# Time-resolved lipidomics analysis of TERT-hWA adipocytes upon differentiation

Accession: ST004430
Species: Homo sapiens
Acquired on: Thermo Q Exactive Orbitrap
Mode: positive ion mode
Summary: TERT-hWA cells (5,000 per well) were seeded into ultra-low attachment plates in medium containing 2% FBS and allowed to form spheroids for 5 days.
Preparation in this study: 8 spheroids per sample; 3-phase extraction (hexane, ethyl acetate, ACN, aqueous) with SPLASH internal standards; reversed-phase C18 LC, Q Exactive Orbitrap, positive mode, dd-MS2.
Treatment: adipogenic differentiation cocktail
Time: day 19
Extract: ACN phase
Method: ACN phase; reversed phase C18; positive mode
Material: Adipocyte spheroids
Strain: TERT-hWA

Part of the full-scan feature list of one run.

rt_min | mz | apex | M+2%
2.11 | 356.2798 | 7.5e4 | -
2.11 | 439.1510 | 4.9e4 | -
2.11 | 335.2793 | 4.0e4 | -
2.11 | 271.2271 | 4.0e4 | -
2.11 | 429.1224 | 4.0e4 | -
2.11 | 394.2591 | 3.6e4 | -
2.11 | 507.1386 | 3.6e4 | -
2.11 | 257.1899 | 3.3e4 | -
2.11 | 374.3270 | 2.8e4 | -
2.11 | 317.2102 | 2.7e4 | -
2.11 | 394.2393 | 2.6e4 | -
2.16 | 722.5060 | 1.4e5 | -
2.16 | 305.2690 | 1.3e5 | -
2.16 | 340.2850 | 4.4e4 | -
2.16 | 491.1128 | 4.2e4 | -
2.16 | 536.3904 | 3.9e4 | -
2.16 | 513.0953 | 3.1e4 | -
2.20 | 390.2856 | 1.2e5 | -
2.20 | 401.2328 | 9.9e4 | -
2.20 | 362.2541 | 8.0e4 | -
2.20 | 367.2096 | 8.0e4 | -
2.20 | 418.2593 | 7.9e4 | -
2.25 | 258.2795 | 1.3e5 | -
2.25 | 368.2801 | 8.1e4 | -
2.25 | 253.2163 | 6.3e4 | -
2.25 | 466.3745 | 6.0e4 | -
2.25 | 278.8937 | 5.9e4 | -
2.25 | 568.3408 | 5.9e4 | -
2.25 | 340.2486 | 4.7e4 | -
2.25 | 298.2745 | 4.3e4 | -
2.25 | 391.1081 | 4.0e4 | -
2.25 | 293.1740 | 3.8e4 | -
2.25 | 580.4168 | 3.0e4 | -
2.25 | 408.3322 | 1.9e4 | -
2.29 | 261.2428 | 1.3e5 | -
2.29 | 422.3483 | 1.1e5 | -
2.29 | 306.8521 | 1.1e5 | -
2.29 | 342.3007 | 8.9e4 | -
2.29 | 480.3540 | 8.1e4 | -
2.29 | 278.2694 | 7.7e4 | -
2.29 | 492.3646 | 4.1e4 | -
2.29 | 558.4033 | 3.2e4 | -
2.29 | 360.2385 | 2.2e4 | -
2.34 | 376.2851 | 1.5e5 | -
2.34 | 313.2158 | 5.9e4 | -
2.34 | 366.8071 | 2.4e4 | -
2.39 | 378.3219 | 1.4e5 | -
2.39 | 573.3043 | 1.2e5 | -
2.39 | 356.9099 | 7.4e4 | -
2.39 | 350.2906 | 6.4e4 | -
2.39 | 498.4008 | 5.4e4 | -
2.39 | 362.8661 | 5.2e4 | -
2.39 | 420.2600 | 4.8e4 | -
2.43 | 485.3570 | 1.3e5 | -
2.43 | 284.8702 | 1.2e5 | -
2.43 | 544.3411 | 1.1e5 | -
2.43 | 764.5164 | 1.0e5 | -
2.43 | 318.2642 | 7.4e4 | -
2.43 | 323.2203 | 6.4e4 | -
2.43 | 372.3477 | 4.3e4 | -
2.43 | 394.2962 | 4.0e4 | -
2.43 | 258.2431 | 3.9e4 | -
2.43 | 514.3771 | 3.9e4 | -
2.43 | 378.8386 | 3.8e4 | -
2.43 | 348.2890 | 2.9e4 | -
2.43 | 492.8663 | 2.8e4 | -
2.47 | 463.3433 | 1.5e5 | -
2.47 | 720.4902 | 9.2e4 | -
2.47 | 530.4059 | 7.9e4 | -
2.47 | 429.3193 | 6.1e4 | -
2.47 | 498.2836 | 4.9e4 | -
2.47 | 454.3747 | 4.6e4 | -
2.47 | 334.2954 | 3.4e4 | -
2.47 | 285.0639 | 3.1e4 | -
2.47 | 294.8786 | 3.0e4 | -
2.47 | 406.2450 | 2.1e4 | -
2.52 | 441.3307 | 1.4e5 | -
2.52 | 324.2900 | 9.0e4 | -
2.52 | 584.4379 | 8.1e4 | -
2.52 | 362.8534 | 5.2e4 | -
2.52 | 470.3511 | 4.7e4 | -
2.52 | 346.2728 | 4.7e4 | -
2.52 | 414.8685 | 4.5e4 | -
2.52 | 436.7977 | 2.5e4 | -
2.52 | 336.2384 | 2.4e4 | -
2.52 | 629.3706 | 2.3e4 | -
2.56 | 353.2669 | 1.8e5 | -
2.56 | 419.3170 | 1.2e5 | -
2.56 | 520.3410 | 1.1e5 | -
2.56 | 570.3566 | 9.8e4 | -
2.56 | 336.2905 | 6.5e4 | -
2.56 | 369.3478 | 6.1e4 | -
2.56 | 676.4638 | 5.5e4 | -
2.56 | 309.2041 | 5.5e4 | -
2.56 | 410.3485 | 4.0e4 | -
2.56 | 448.3386 | 3.8e4 | -
2.56 | 293.2478 | 3.4e4 | -
2.56 | 310.2231 | 2.4e4 | -
2.56 | 348.2750 | 2.4e4 | -
2.56 | 488.7983 | 1.8e4 | -
2.56 | 287.1547 | 1.8e4 | -
2.61 | 776.5741 | 1.8e5 | -
2.61 | 540.4118 | 9.9e4 | -
2.61 | 376.3427 | 8.4e4 | -
2.61 | 397.2945 | 6.3e4 | -
2.61 | 356.3891 | 6.0e4 | -
2.61 | 291.2319 | 3.2e4 | -
2.61 | 366.3220 | 2.8e4 | -
2.61 | 422.7697 | 2.4e4 | -
2.61 | 426.8019 | 2.3e4 | -
2.61 | 834.6159 | 2.0e4 | -
2.66 | 413.3743 | 8.1e4 | -
2.66 | 368.3165 | 7.9e4 | -
2.66 | 385.1786 | 5.1e4 | -
2.66 | 310.8512 | 3.8e4 | -
2.66 | 311.2206 | 3.7e4 | -
2.66 | 446.8267 | 3.3e4 | -
2.66 | 790.5897 | 3.1e4 | -
2.66 | 504.7848 | 2.6e4 | -
2.66 | 430.8543 | 2.6e4 | -
2.66 | 432.8380 | 1.9e4 | -
2.70 | 304.8947 | 1.4e5 | -
2.70 | 496.3853 | 1.2e5 | -
2.70 | 380.2801 | 8.8e4 | -
2.70 | 504.3067 | 8.2e4 | -
2.70 | 390.2986 | 6.7e4 | -
2.70 | 375.2510 | 5.3e4 | -
2.70 | 352.2485 | 4.7e4 | -
2.70 | 285.2428 | 3.2e4 | -
2.70 | 340.2846 | 1.8e4 | -
2.74 | 326.2694 | 1.8e5 | -
2.74 | 331.2246 | 1.7e5 | -
2.74 | 288.9223 | 1.2e5 | -
2.74 | 404.8203 | 3.2e4 | -
2.74 | 276.2620 | 3.0e4 | -
2.74 | 550.8443 | 2.5e4 | -
2.79 | 452.3585 | 1.4e5 | -
2.79 | 517.3898 | 6.9e4 | -
2.79 | 516.3894 | 4.5e4 | -
2.79 | 350.3062 | 2.8e4 | -
2.79 | 620.7763 | 2.2e4 | -
2.84 | 452.3378 | 1.3e5 | -
2.84 | 515.3847 | 5.6e4 | -
2.84 | 508.3415 | 5.5e4 | -
2.84 | 298.3472 | 4.5e4 | -
2.84 | 472.3642 | 4.1e4 | -
2.84 | 293.1733 | 2.2e4 | -
2.88 | 466.3301 | 6.2e4 | -
2.88 | 546.3569 | 5.6e4 | -
2.88 | 299.2585 | 5.1e4 | -
2.88 | 682.8070 | 2.6e4 | -
2.88 | 554.7861 | 2.4e4 | -
2.88 | 309.2420 | 2.4e4 | -
2.88 | 272.9450 | 1.9e4 | -
2.92 | 408.3327 | 1.8e5 | -
2.92 | 380.1991 | 4.6e4 | -
2.92 | 746.5633 | 3.6e4 | -
2.92 | 436.3642 | 3.5e4 | -
2.92 | 428.3378 | 3.1e4 | -
2.97 | 388.2703 | 1.1e5 | -
2.97 | 343.2273 | 8.6e4 | -
2.97 | 378.3008 | 7.4e4 | -
2.97 | 365.1942 | 5.5e4 | -
2.97 | 385.1543 | 3.7e4 | -
2.97 | 330.2282 | 2.5e4 | -
2.97 | 536.8033 | 2.3e4 | -
3.01 | 394.3176 | 4.8e4 | -
3.01 | 384.3115 | 3.0e4 | -
3.06 | 399.3588 | 1.6e5 | -
3.06 | 372.8823 | 9.0e4 | -
3.06 | 702.5378 | 6.4e4 | -
3.06 | 659.5144 | 4.2e4 | -
3.06 | 280.2123 | 3.5e4 | -
3.06 | 400.3429 | 3.2e4 | -
3.06 | 560.8728 | 2.8e4 | -
3.06 | 363.9304 | 2.5e4 | -
3.06 | 385.8734 | 2.3e4 | -
3.06 | 313.2359 | 2.0e4 | -
3.10 | 364.3061 | 1.8e5 | -
3.10 | 328.3213 | 1.0e5 | -
3.10 | 392.3373 | 6.2e4 | -
3.10 | 442.8277 | 3.0e4 | -
3.10 | 708.8210 | 2.0e4 | -
3.10 | 290.2331 | 1.8e4 | -
3.14 | 418.2594 | 1.0e5 | -
3.14 | 505.8628 | 2.7e4 | -
3.14 | 515.8929 | 2.6e4 | -
3.14 | 431.9181 | 2.2e4 | -
3.19 | 366.2642 | 3.5e4 | -
3.19 | 317.8859 | 2.7e4 | -
3.19 | 335.2561 | 2.6e4 | -
3.19 | 391.1077 | 1.9e4 | -
3.23 | 376.1910 | 1.9e5 | -
3.23 | 351.3305 | 1.0e5 | -
3.23 | 560.4164 | 8.7e4 | -
3.23 | 571.4619 | 8.1e4 | -
3.23 | 360.3627 | 6.0e4 | -
3.23 | 486.7981 | 3.2e4 | -
3.23 | 399.1780 | 3.0e4 | -
3.23 | 350.2179 | 2.8e4 | -
